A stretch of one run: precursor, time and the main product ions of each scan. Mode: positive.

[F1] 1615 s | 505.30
[115.0754, 1];[117.0912, 5];[125.0000, 100];[126.0033, 3];[133.0860, 18];[134.0889, 1];[169.0260, 45];[170.0295, 1];[177.1122, 4];[187.0364, 3];[213.0518, 6];[231.0626, 3];[257.0784, 4];[275.0895, 3]

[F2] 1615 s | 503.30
[115.0755, 1];[117.0911, 5];[125.0000, 100];[133.0860, 18];[141.1636, 1];[169.0260, 41];[177.1119, 5];[187.0365, 3];[213.0520, 10];[231.0609, 2];[257.0780, 5];[275.0893, 2];[301.1051, 2];[501.3388, 3]

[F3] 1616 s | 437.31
[95.0860, 1];[103.0759, 2];[125.0002, 2];[133.0860, 3];[149.0233, 2];[199.1693, 36];[200.1727, 6];[227.2005, 100];[228.2038, 16];[229.2064, 1];[357.2608, 6];[358.2642, 1]

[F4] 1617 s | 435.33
[98.9846, 2];[103.0757, 3];[107.0302, 2];[119.0858, 8];[120.0891, 5];[125.0000, 5];[133.0860, 4];[135.0805, 3];[149.0233, 4];[169.0262, 2];[199.1692, 77];[227.2004, 100];[228.2037, 16];[357.2607, 15]

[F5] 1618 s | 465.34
[97.1017, 2];[105.0340, 2];[109.1017, 2];[121.1013, 2];[133.0860, 15];[171.1380, 10];[177.1123, 2];[227.2005, 100];[228.2038, 16];[244.2636, 5];[256.2271, 5];[359.0284, 3];[360.0290, 4];[361.0261, 5]

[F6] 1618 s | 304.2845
[56.0504, 22];[57.0707, 38];[58.0660, 22];[71.0863, 44];[74.0607, 38];[111.0444, 87];[111.1172, 34];[113.0600, 29];[122.0814, 71];[129.0548, 23];[129.0911, 28];[157.0860, 100];[256.2633, 63];[304.2843, 78]

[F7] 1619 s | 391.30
[89.0603, 2];[125.0001, 2];[133.0856, 1];[149.0234, 100];[150.0267, 9];[167.0340, 7];[199.1693, 10];[225.0430, 1];[227.2005, 39];[228.2040, 6];[299.0616, 1];[313.2340, 2]

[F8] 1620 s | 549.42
[117.0914, 7];[121.1017, 5];[125.0000, 100];[133.0860, 18];[135.1169, 5];[149.1330, 5];[163.1480, 4];[169.0259, 41];[177.1123, 5];[213.0522, 9];[219.2106, 7];[227.2007, 6];[244.2636, 5];[257.0789, 6]

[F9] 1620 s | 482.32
[104.1074, 5];[117.0913, 3];[133.0859, 22];[177.1118, 4];[184.0733, 8];[199.1692, 14];[200.1725, 2];[227.2003, 100];[228.2037, 25];[229.2048, 2];[257.9583, 2];[401.2867, 8];[402.2912, 2];[425.1377, 7]

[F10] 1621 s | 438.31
[95.0862, 2];[133.0860, 28];[141.1636, 2];[177.1123, 6];[199.1692, 100];[200.1725, 16];[201.1763, 2];[227.2004, 62];[228.2038, 18];[229.2100, 1];[283.1751, 1];[357.2599, 5];[358.2616, 2];[381.1122, 4]

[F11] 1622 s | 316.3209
[57.0707, 9];[70.0659, 4];[71.0863, 9];[74.0608, 2];[83.0862, 1];[85.1018, 6];[88.0763, 18];[95.0859, 2];[106.0867, 40];[107.0902, 2];[134.0816, 2];[298.3099, 5];[299.3154, 1];[316.3207, 100]

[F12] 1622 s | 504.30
[117.0913, 7];[125.0000, 100];[126.0031, 3];[133.0860, 20];[169.0260, 46];[170.0292, 2];[177.1123, 6];[187.0366, 2];[213.0518, 9];[231.0633, 4];[257.0783, 6];[275.0898, 2];[301.1046, 2];[319.1147, 2]

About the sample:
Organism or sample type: Theonella swinhoei
Mass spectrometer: Q Exactive
Preparation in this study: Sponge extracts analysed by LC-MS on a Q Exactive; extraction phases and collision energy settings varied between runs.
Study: Theonella swinhoei (white chemotype)
MassIVE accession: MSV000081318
